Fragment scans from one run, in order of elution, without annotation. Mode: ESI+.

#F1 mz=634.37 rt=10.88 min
133.0860		100,
173.0595		10,
175.0754		63,
176.0937		17,
177.1127		24,
203.1069		11,
217.1219		11,
219.1014		30,
219.1367		9,
225.1121		12,
239.1268		14,
241.1059		13,
241.1429		14,
265.1429		10,
293.1380		20,
307.1556		8,
367.2104		15,
399.2019		12

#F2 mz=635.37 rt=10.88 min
133.0860		100,
153.0911		9,
175.0755		50,
176.0938		12,
177.1127		25,
203.1068		12,
217.1217		9,
219.1017		26,
219.1376		9,
225.1116		11,
239.1266		11,
241.1060		12,
241.1436		12,
243.1219		11,
265.1432		8,
293.1381		25,
367.2112		15,
399.1998		9

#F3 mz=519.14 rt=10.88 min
113.0600		16,
133.0859		20,
149.0449		2,
167.0554		3,
167.0703		2,
175.0753		100,
176.0786		16,
177.1136		5,
219.1014		29,
219.1378		1,
220.1047		4,
253.1069		2,
281.1743		2,
299.0612		11,
300.0621		3,
344.9766		3,
501.2682		2,
503.2842		5

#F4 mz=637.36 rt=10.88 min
133.0859		100,
153.0914		9,
167.0703		8,
173.0597		9,
177.1120		28,
177.1273		10,
203.1070		10,
205.1226		14,
225.1113		9,
241.1065		8,
241.1426		12,
243.1216		14,
265.1429		8,
267.1588		14,
293.1376		17,
295.1517		12,
367.2125		12,
621.3476		13

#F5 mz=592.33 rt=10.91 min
133.0859		100,
163.1481		10,
167.0702		12,
175.0753		13,
177.1013		26,
177.1126		18,
177.1273		10,
191.1431		10,
209.1534		13,
219.1375		22,
241.1429		12,
267.1585		17,
281.1740		16,
285.0094		20,
293.1390		9,
355.0696		9,
399.2014		14,
577.3211		21

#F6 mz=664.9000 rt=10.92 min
176.0938		1,
177.1127		2,
231.1741		3,
241.1628		1,
249.1847		15,
259.1691		7,
277.1795		24,
278.1827		2,
287.1635		2,
295.1900		15,
296.1929		1,
305.1744		9,
323.1848		23,
324.1882		2,
349.2007		3,
367.2111		100,
368.2144		9,
411.2358		1

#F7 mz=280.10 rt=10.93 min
72.9378		2,
90.9482		3,
113.0600		4,
116.9636		2,
118.9428		17,
131.9870		2,
136.9532		16,
148.9911		2,
149.0233		78,
150.0266		8,
158.9941		2,
160.9894		48,
161.9919		3,
177.0049		4,
179.0000		100,
180.0025		7,
197.0107		3,
230.8680		2

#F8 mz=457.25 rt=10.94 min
101.0601		2,
105.0339		46,
106.0373		4,
113.0601		44,
114.0633		3,
121.1012		1,
133.0860		26,
134.0894		1,
165.0727		1,
167.0703		1,
169.1006		1,
173.0599		10,
175.0754		100,
176.0788		13,
177.1128		5,
219.1015		28,
220.1051		5,
235.1322		2

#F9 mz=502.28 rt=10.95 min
105.0339		55,
106.0373		5,
113.0600		78,
114.0632		5,
121.0652		3,
133.0860		53,
134.0895		4,
158.0648		4,
167.0702		3,
173.0598		7,
175.0754		100,
176.0789		13,
177.1135		8,
179.1069		3,
219.1015		36,
220.1047		5,
239.1269		3,
293.1381		3

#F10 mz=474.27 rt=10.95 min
105.0339		23,
106.0372		2,
113.0601		6,
133.0860		8,
175.0754		100,
176.0787		13,
177.0797		1,
177.1126		2,
219.1015		24,
220.1048		4,
283.1739		1,
459.2596		1

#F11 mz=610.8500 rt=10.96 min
133.0860		100,
163.1483		11,
177.1014		40,
177.1129		17,
191.1433		11,
197.1174		12,
209.1534		14,
219.1381		26,
237.1486		11,
239.0936		15,
241.1433		16,
281.1748		17,
285.0097		29,
299.0623		19,
355.0696		27,
356.0707		11,
525.2879		11,
591.3349		10

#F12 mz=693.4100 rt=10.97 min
173.0598		8,
175.0754		43,
176.0786		4,
177.1121		6,
217.0861		3,
219.1014		22,
231.1747		5,
239.1276		7,
249.1848		17,
250.1887		3,
259.1687		11,
277.1796		28,
278.1830		6,
295.1906		11,
305.1748		9,
323.1846		13,
367.2113		100,
368.2148		24

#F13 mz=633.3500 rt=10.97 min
133.0861		97,
163.1481		9,
173.0598		22,
175.0755		100,
176.0787		12,
177.1015		18,
177.1127		20,
179.1065		11,
191.1431		12,
197.1176		9,
209.1534		12,
219.1017		57,
219.1369		23,
239.1282		16,
241.1432		17,
281.1746		17,
525.2879		13,
569.3138		12

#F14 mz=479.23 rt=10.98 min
105.0340		7,
113.0601		18,
114.0634		1,
133.0861		19,
134.0897		2,
143.0599		1,
151.0756		1,
153.0910		1,
165.0728		2,
167.0702		1,
169.1013		1,
173.0598		7,
175.0756		2,
176.0787		1,
177.1132		3,
197.1176		1,
285.1117		1,
479.2253		100

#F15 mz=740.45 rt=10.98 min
173.0600		17,
175.0756		100,
176.0791		16,
177.1124		29,
179.1066		18,
197.1172		30,
199.0965		20,
219.1018		55,
219.1368		17,
239.1275		32,
241.1069		59,
241.1436		43,
243.1223		45,
277.1804		15,
281.1750		17,
299.0615		16,
367.2118		38,
368.2151		35

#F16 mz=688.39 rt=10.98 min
167.0703		25,
169.1014		29,
173.0599		60,
177.1129		43,
209.1332		26,
211.1483		65,
237.1282		30,
241.0860		23,
255.1380		100,
256.1418		20,
277.1803		16,
283.1712		25,
285.1121		29,
301.1434		46,
327.1590		48,
345.1694		34,
367.2124		26,
395.2075		22

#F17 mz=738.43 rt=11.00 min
173.0598		20,
175.0755		82,
176.0790		10,
177.1124		17,
179.1066		8,
197.1175		14,
219.1017		45,
239.1275		24,
241.1068		16,
241.1437		20,
249.1849		14,
259.1692		15,
277.1799		30,
305.1756		11,
323.1862		12,
367.2115		100,
368.2150		27,
395.2065		9

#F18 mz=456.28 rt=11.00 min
105.0339		40,
106.0372		2,
113.0601		11,
133.0860		7,
173.0599		1,
175.0754		100,
176.0787		11,
177.1124		1,
219.1015		29,
220.1048		4

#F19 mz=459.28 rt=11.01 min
105.0339		48,
106.0373		5,
113.0601		10,
114.0636		1,
133.0860		10,
134.0893		1,
147.0803		1,
175.0754		100,
176.0787		17,
177.0805		1,
177.1126		3,
219.1015		29,
220.1049		6

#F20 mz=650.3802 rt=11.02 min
105.0340		44,
113.0601		76,
133.0861		67,
175.0755		100,
176.0790		15,
177.1016		10,
177.1128		10,
179.1067		7,
197.1173		10,
203.1068		10,
219.1018		36,
219.1367		11,
220.1049		8,
239.1277		7,
241.1432		10,
281.1755		7,
367.2122		7,
368.2150		8

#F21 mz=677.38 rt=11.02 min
167.0706		10,
173.0597		28,
175.0755		100,
176.0786		12,
177.1132		26,
179.1065		13,
197.1175		14,
217.1223		14,
219.1017		68,
219.1362		16,
220.1048		11,
225.1122		9,
239.1275		26,
241.1432		27,
279.1579		11,
281.1746		13,
367.2130		10,
395.2084		9

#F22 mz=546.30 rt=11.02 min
113.0601		64,
114.0638		4,
133.0861		52,
167.0703		4,
173.0601		6,
175.0755		100,
176.0788		15,
177.1132		12,
197.1179		3,
219.1016		43,
219.1373		4,
220.1050		8,
239.1273		5,
241.1433		4,
281.1751		4,
293.1385		5,
379.1739		3,
393.1949		4

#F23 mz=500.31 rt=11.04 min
105.0339		47,
106.0372		3,
113.0601		23,
114.0632		1,
133.0860		15,
165.0727		1,
173.0599		4,
175.0754		100,
176.0788		10,
177.1125		3,
217.0847		1,
219.1015		33,
220.1049		4

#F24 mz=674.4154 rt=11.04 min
105.0340		20,
113.0601		100,
114.0633		6,
133.0861		71,
134.0894		4,
153.0910		4,
167.0705		5,
169.1015		5,
173.0598		20,
177.1016		11,
177.1128		10,
179.1065		4,
197.0967		5,
217.0859		5,
219.1379		7,
241.1422		6,
281.1743		4,
672.3674		6

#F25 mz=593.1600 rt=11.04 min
133.0861		100,
167.0704		15,
173.0596		11,
175.0754		12,
177.1141		24,
197.1171		10,
219.1377		16,
225.1114		11,
239.0942		21,
239.1273		9,
241.1430		12,
281.1746		11,
285.0096		62,
286.0099		17,
293.1387		15,
299.0617		26,
355.0699		26,
356.0709		12

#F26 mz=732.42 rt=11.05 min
167.0706		22,
169.1010		29,
173.0598		62,
177.1124		41,
209.1330		27,
211.1482		62,
237.1280		30,
241.0859		31,
255.1380		100,
256.1410		19,
277.1801		17,
283.1707		24,
285.1120		35,
301.1433		45,
327.1598		53,
345.1694		35,
367.2126		27,
395.2069		22

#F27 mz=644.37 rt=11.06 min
133.0861		100,
169.1011		12,
173.0598		23,
177.1014		33,
177.1127		20,
191.1431		9,
209.1323		9,
209.1536		11,
211.1484		23,
219.1380		19,
241.0862		16,
241.1428		10,
255.1379		41,
281.1754		10,
285.1120		14,
301.1441		18,
327.1589		14,
345.1695		12

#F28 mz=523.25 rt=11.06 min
113.0601		25,
133.0861		25,
134.0894		2,
165.0728		3,
167.0702		2,
173.0598		4,
177.1134		5,
197.1171		2,
241.1421		2,
285.1122		2,
299.0615		2,
301.0595		3,
379.1747		2,
393.1937		2,
437.2369		2,
504.2894		2,
521.2331		2,
523.2515		100

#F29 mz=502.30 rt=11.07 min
105.0339		53,
106.0372		4,
106.0522		2,
113.0601		48,
114.0637		3,
133.0860		34,
134.0896		2,
153.0912		2,
167.0701		2,
173.0600		3,
175.0755		100,
176.0788		13,
177.1130		6,
219.1016		31,
220.1042		5,
239.1274		2,
293.1389		2,
379.1762		2

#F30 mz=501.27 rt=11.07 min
105.0340		47,
106.0372		4,
113.0601		32,
114.0636		2,
133.0861		24,
157.0752		1,
158.0648		1,
165.0729		1,
169.1011		1,
173.0601		3,
175.0755		100,
176.0788		13,
177.1128		4,
197.0966		1,
219.1016		31,
220.1041		4,
285.1122		1,
379.1755		1

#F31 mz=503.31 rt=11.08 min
105.0339		51,
106.0374		5,
106.0520		3,
113.0601		38,
114.0635		2,
133.0860		32,
134.0893		2,
157.0752		2,
167.0703		4,
173.0595		3,
175.0754		100,
176.0788		16,
177.0807		2,
177.1127		5,
219.1015		35,
220.1048		7,
293.1388		2,
379.1747		2

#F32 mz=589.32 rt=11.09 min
133.0861		43,
167.0696		3,
173.0596		8,
175.0755		100,
176.0788		13,
177.1128		10,
179.1067		3,
197.1173		3,
217.1225		4,
219.1016		49,
219.1339		5,
220.1049		7,
235.1333		3,
239.1276		7,
241.1434		5,
279.1591		4,
281.1754		4,
379.1771		3

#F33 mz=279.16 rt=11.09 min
81.0009		2,
90.9483		3,
105.0339		3,
109.0320		3,
113.0600		4,
118.9429		17,
131.9870		2,
136.9533		15,
149.0234		77,
150.0267		8,
158.9942		2,
160.9896		48,
161.9922		3,
175.0755		2,
177.0052		5,
179.0002		100,
180.0026		6,
197.0107		3

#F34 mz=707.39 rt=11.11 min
153.0911		37,
167.0705		71,
173.0598		100,
175.0756		51,
177.1124		85,
177.1276		48,
187.1119		61,
203.1071		43,
215.1069		47,
225.1109		39,
229.0861		67,
239.1276		75,
267.1590		38,
272.1247		45,
277.1799		37,
293.1389		41,
365.1964		43,
367.2116		85

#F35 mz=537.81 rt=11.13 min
113.0602		99,
133.0862		91,
149.0450		12,
158.0652		9,
167.0555		31,
167.0701		14,
173.0598		14,
177.1125		22,
239.0950		9,
239.1271		12,
281.0507		10,
299.0618		100,
300.0623		34,
301.0594		22,
344.9765		22,
359.0286		12,
379.1750		22,
415.0368		9

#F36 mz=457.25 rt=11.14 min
105.0339		47,
106.0373		4,
113.0601		42,
114.0634		3,
133.0861		29,
143.0597		2,
163.1480		2,
165.0728		2,
167.0704		2,
173.0599		2,
175.0754		100,
176.0787		12,
177.1126		6,
209.1529		2,
219.1016		28,
219.1376		2,
220.1048		5,
277.1790		1

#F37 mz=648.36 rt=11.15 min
173.0599		10,
175.0755		100,
177.1124		6,
217.0862		4,
219.1016		45,
239.1276		8,
241.0859		6,
249.1848		4,
259.1693		4,
277.1796		7,
279.1588		3,
285.1117		4,
305.1754		3,
307.1539		3,
323.1852		4,
367.2114		29,
368.2149		5,
633.3488		6

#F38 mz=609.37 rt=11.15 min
133.0861		93,
175.0754		100,
176.0788		60,
177.1129		22,
179.1063		12,
197.1171		23,
219.1016		39,
219.1365		12,
220.1050		28,
239.0942		17,
241.1435		22,
281.1750		14,
285.0096		26,
299.0620		17,
355.0699		38,
356.0701		9,
591.3369		31,
592.3423		12

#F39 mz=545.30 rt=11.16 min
113.0601		37,
133.0861		31,
134.0897		2,
165.0731		2,
167.0704		2,
173.0601		3,
175.0755		100,
176.0789		12,
177.1128		7,
197.1171		2,
219.1016		41,
219.1373		2,
220.1048		6,
239.1274		3,
243.1016		2,
281.1750		2,
379.1732		4,
393.1950		2

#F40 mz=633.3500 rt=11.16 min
133.0861		57,
153.0908		4,
167.0708		5,
173.0599		12,
175.0755		100,
176.0789		13,
177.1129		13,
179.1063		6,
197.1173		7,
217.1225		7,
219.1016		61,
219.1343		7,
220.1049		9,
235.1321		4,
239.1278		11,
241.1433		9,
281.1745		5,
379.1753		6

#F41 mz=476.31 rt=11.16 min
105.0339		31,
106.0373		3,
106.0524		2,
113.0601		17,
133.0861		27,
134.0890		2,
165.0726		2,
167.0702		3,
175.0755		100,
176.0788		15,
177.1124		7,
219.1016		24,
220.1049		5,
283.1763		2,
285.1120		2,
457.2428		4,
458.2466		2,
459.2576		5

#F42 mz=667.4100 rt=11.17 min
173.0598		4,
177.1131		5,
197.1174		4,
239.1276		4,
241.1400		5,
249.1848		9,
259.1693		9,
277.1798		21,
278.1831		5,
295.1921		7,
305.1753		12,
323.1862		19,
324.1902		5,
359.0282		11,
360.0294		4,
367.2114		100,
368.2148		27,
369.2186		5

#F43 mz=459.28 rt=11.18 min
105.0339		60,
106.0373		6,
106.0522		5,
113.0601		89,
114.0634		8,
133.0860		82,
134.0893		7,
167.0701		8,
173.0596		6,
175.0754		100,
176.0786		17,
177.1126		19,
179.1072		5,
197.1173		5,
219.1016		26,
219.1360		7,
220.1047		6,
457.2439		6

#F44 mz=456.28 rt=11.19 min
101.0604		3,
105.0339		48,
106.0373		4,
113.0601		100,
114.0633		6,
121.0652		3,
133.0860		49,
151.0755		3,
165.0732		6,
173.0599		5,
175.0755		86,
176.0791		8,
177.1126		10,
197.0966		4,
219.1016		24,
235.1329		3,
241.0867		3,
285.1127		4

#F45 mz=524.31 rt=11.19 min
113.0601		100,
133.0861		95,
157.0754		12,
165.0733		5,
167.0701		5,
173.0598		11,
177.1128		25,
197.0958		6,
227.2015		9,
241.1430		5,
331.1737		11,
379.1762		12

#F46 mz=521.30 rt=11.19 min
113.0600		8,
133.0861		14,
134.0895		2,
175.0755		100,
176.0788		73,
177.0813		9,
177.1125		4,
197.1160		1,
219.1015		25,
220.1050		25,
221.1073		3,
299.0608		4,
300.0616		2,
503.2852		4

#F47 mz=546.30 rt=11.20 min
113.0601		30,
114.0636		2,
131.0707		1,
133.0860		28,
157.0752		1,
167.0704		2,
173.0600		1,
175.0754		100,
176.0788		15,
177.0809		1,
177.1126		6,
197.0967		1,
219.1015		44,
220.1048		7,
239.1276		2,
241.1433		1,
293.1380		2,
379.1758		2

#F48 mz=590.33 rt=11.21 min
133.0860		53,
134.0898		3,
173.0599		5,
175.0755		100,
176.0789		14,
177.1131		12,
179.1062		3,
197.1177		4,
219.1016		51,
219.1376		4,
220.1046		8,
225.1117		5,
239.1279		7,
241.1422		6,
279.1582		3,
281.1740		4,
293.1392		10,
379.1737		5

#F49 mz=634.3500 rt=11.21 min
133.0860		81,
173.0599		12,
175.0753		100,
176.0790		16,
177.1128		18,
179.1068		8,
197.1170		8,
217.1222		7,
219.1013		63,
219.1354		13,
220.1052		12,
225.1117		15,
239.1265		15,
241.1430		12,
279.1588		7,
281.1747		9,
293.1381		20,
379.1754		10

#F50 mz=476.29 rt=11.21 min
105.0339		33,
106.0371		3,
113.0600		30,
133.0860		50,
165.0729		4,
167.0703		5,
175.0753		100,
176.0788		15,
177.1123		18,
197.1175		3,
219.1015		26,
220.1047		5,
241.0854		3,
285.1103		3,
457.2433		16,
458.2492		5,
459.2584		12,
460.2592		4

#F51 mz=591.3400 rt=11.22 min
133.0860		52,
175.0754		100,
176.0789		16,
177.1131		11,
179.1066		5,
197.1171		5,
219.1015		53,
219.1348		6,
220.1047		11,
225.1111		5,
239.1274		6,
241.1429		6,
281.1743		5,
285.0093		14,
293.1387		12,
299.0623		6,
355.0703		10,
379.1745		6

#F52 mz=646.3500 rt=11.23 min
151.0755		23,
169.1010		29,
173.0598		100,
177.1126		36,
195.0807		22,
197.0963		22,
211.1483		34,
217.0859		43,
231.1015		21,
241.0859		91,
243.1016		43,
255.1380		57,
257.1172		27,
285.1119		89,
287.1274		21,
301.1435		26,
327.1591		20,
379.1749		21

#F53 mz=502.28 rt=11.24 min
105.0339		48,
106.0373		4,
113.0601		12,
114.0632		1,
133.0860		12,
147.0804		1,
175.0754		100,
176.0787		14,
177.1130		2,
219.1015		34,
220.1048		5

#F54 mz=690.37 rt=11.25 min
149.0599		19,
151.0756		21,
169.1012		27,
173.0599		57,
177.1125		23,
195.0809		22,
197.0967		22,
211.1484		25,
217.0859		23,
241.0860		100,
242.0893		19,
243.1018		23,
255.1382		41,
257.1172		31,
285.1121		84,
301.1437		19,
303.1230		24,
327.1593		17

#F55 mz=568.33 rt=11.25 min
133.0861		100,
134.0894		7,
153.0911		7,
157.0754		10,
167.0706		12,
169.1013		7,
173.0600		9,
177.1129		25,
179.1067		6,
197.0963		9,
197.1171		8,
227.2005		19,
239.1274		9,
241.1223		8,
241.1437		8,
285.1113		6,
379.1751		16,
395.2086		6

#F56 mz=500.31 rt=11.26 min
105.0339		44,
106.0373		2,
113.0600		9,
133.0860		9,
165.0729		1,
175.0753		100,
176.0786		11,
177.1125		2,
219.1015		32,
220.1050		4

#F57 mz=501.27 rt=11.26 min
105.0339		47,
106.0375		4,
113.0601		21,
114.0633		1,
133.0860		16,
147.0801		1,
167.0704		1,
173.0600		1,
175.0754		100,
176.0788		12,
177.1127		3,
219.1015		31,
219.1367		1,
220.1044		4

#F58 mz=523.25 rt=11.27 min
113.0600		29,
133.0860		32,
165.0728		4,
167.0704		2,
173.0599		3,
175.0755		3,
176.0786		3,
177.1126		7,
195.0807		3,
197.0961		2,
197.1173		3,
241.1433		2,
285.1114		4,
299.0598		3,
301.0596		4,
379.1742		4,
504.2888		3,
523.2512		100

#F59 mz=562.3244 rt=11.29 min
73.0292		1,
89.0603		10,
105.0339		38,
106.0373		3,
113.0600		2,
133.0860		4,
175.0754		100,
176.0788		13,
219.1015		26,
220.1049		4

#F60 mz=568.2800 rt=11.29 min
133.0861		28,
153.0912		2,
157.0754		2,
165.0728		3,
167.0703		3,
169.1012		2,
173.0596		3,
177.1128		7,
179.1064		2,
197.0964		3,
197.1171		2,
227.2006		6,
239.1275		3,
241.1436		3,
285.1126		3,
375.1982		3,
379.1754		5,
568.2811		100

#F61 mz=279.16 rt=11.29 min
72.9378		2,
81.0009		2,
90.9482		3,
105.0339		3,
109.0319		3,
113.0600		4,
118.9428		16,
131.9871		2,
136.9532		15,
149.0233		75,
150.0267		7,
158.9943		2,
160.9895		46,
161.9918		3,
177.0051		5,
179.0001		100,
180.0026		6,
197.0108		3

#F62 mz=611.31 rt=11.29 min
133.0860		27,
173.0597		3,
175.0756		4,
177.1128		7,
197.1170		4,
239.0947		8,
239.1271		3,
241.1431		4,
285.0094		14,
286.0097		4,
299.0616		8,
355.0696		15,
356.0703		6,
357.0682		4,
379.1746		4,
418.9948		3,
592.3420		3,
611.3038		100

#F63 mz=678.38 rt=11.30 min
167.0704		10,
173.0598		20,
175.0754		100,
176.0789		12,
177.1122		27,
179.1064		13,
197.1172		12,
203.1071		10,
219.1016		70,
219.1356		14,
220.1044		12,
225.1113		23,
239.1276		21,
241.1432		25,
281.1744		10,
293.1384		25,
367.2116		10,
379.1749		15

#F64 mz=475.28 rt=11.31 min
105.0339		30,
113.0601		46,
133.0860		100,
134.0894		6,
167.0701		9,
175.0754		90,
176.0788		13,
177.1122		45,
217.1222		7,
219.1017		18,
235.1331		11,
263.1274		7,
279.1587		13,
307.1543		11,
369.1903		6,
457.2430		90,
458.2462		28,
459.2577		30

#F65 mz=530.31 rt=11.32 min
113.0601		55,
133.0860		64,
134.0897		4,
165.0730		8,
167.0704		9,
173.0598		6,
175.0754		100,
177.1124		16,
195.0807		5,
219.1016		29,
239.1273		6,
239.1489		4,
241.0856		4,
243.1013		5,
267.1010		5,
285.1119		8,
327.2010		4,
379.1754		5

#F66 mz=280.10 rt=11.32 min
72.9378		2,
90.9482		4,
113.0600		4,
116.9637		2,
118.9428		16,
131.9870		2,
136.9532		18,
149.0233		86,
150.0266		8,
151.9766		2,
158.9943		2,
160.9895		46,
161.9919		3,
167.0338		2,
177.0049		4,
179.0001		100,
180.0025		7,
197.0107		4

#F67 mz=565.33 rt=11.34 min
133.0860		16,
134.0893		2,
175.0754		100,
176.0787		64,
177.0812		7,
177.1123		4,
197.1172		2,
219.1015		31,
219.1369		1,
220.1049		25,
221.1075		4,
241.1435		2,
281.1744		2,
547.3112		5,
548.3141		1

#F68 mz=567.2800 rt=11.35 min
133.0861		11,
134.0896		1,
153.0909		1,
165.0727		1,
167.0702		1,
173.0598		1,
175.0752		3,
176.0790		3,
177.0800		1,
177.1127		3,
220.1048		1,
239.1269		1,
285.1112		1,
375.1978		1,
379.1756		2,
393.1905		1,
548.3157		2,
567.2775		100

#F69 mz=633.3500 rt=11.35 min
133.0861		29,
173.0599		4,
175.0754		100,
176.0788		12,
177.1127		7,
179.1063		3,
197.1174		3,
217.1227		4,
219.1016		60,
219.1376		4,
220.1052		8,
235.1330		3,
239.1276		7,
241.1433		5,
243.1017		3,
281.1744		4,
307.1537		3,
379.1745		3

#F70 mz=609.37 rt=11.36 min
133.0860		26,
134.0894		3,
175.0754		100,
176.0787		61,
177.0805		6,
177.1124		6,
197.1170		6,
219.1015		35,
219.1373		4,
220.1048		27,
221.1073		4,
239.0942		5,
241.1438		5,
281.1743		4,
285.0092		7,
299.0627		5,
355.0692		11,
591.3381		9

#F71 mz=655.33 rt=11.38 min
153.0910		2,
167.0704		3,
169.1013		3,
173.0598		4,
175.0754		4,
177.1126		6,
179.1064		3,
197.0963		2,
197.1171		4,
219.1378		2,
225.1119		2,
239.1273		4,
241.1431		6,
281.1751		2,
379.1751		2,
636.3668		3,
653.3141		5,
655.3298		100

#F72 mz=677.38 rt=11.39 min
173.0598		9,
175.0754		100,
176.0789		13,
177.1127		14,
179.1064		7,
197.1173		7,
217.1222		7,
219.1016		70,
219.1343		8,
220.1046		10,
235.1330		6,
239.1273		16,
241.1432		12,
243.1012		9,
279.1595		7,
281.1750		7,
289.1432		6,
379.1747		9

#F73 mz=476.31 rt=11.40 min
105.0339		28,
113.0601		51,
133.0860		100,
134.0894		7,
143.0597		7,
165.0730		12,
167.0701		9,
175.0754		47,
177.1123		36,
219.1015		13,
219.1372		8,
249.1846		10,
277.1797		11,
281.1742		8,
457.2432		15,
458.2457		7,
459.2582		48,
460.2618		13

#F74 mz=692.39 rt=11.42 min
171.1169		3,
173.0598		6,
175.0754		100,
177.1124		5,
217.0860		3,
217.1217		3,
219.1015		52,
239.1275		10,
241.0861		3,
243.1016		12,
277.1801		5,
279.1591		4,
285.1114		4,
287.1273		6,
305.1742		3,
307.1536		3,
367.2113		16,
677.3737		5

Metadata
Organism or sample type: Theonella swinhoei
MS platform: Q Exactive
Preparation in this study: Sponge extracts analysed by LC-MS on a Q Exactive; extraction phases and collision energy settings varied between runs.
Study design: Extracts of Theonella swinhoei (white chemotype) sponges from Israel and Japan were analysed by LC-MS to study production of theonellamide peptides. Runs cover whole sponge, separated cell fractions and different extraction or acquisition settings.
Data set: Theonella swinhoei (white chemotype)
MassIVE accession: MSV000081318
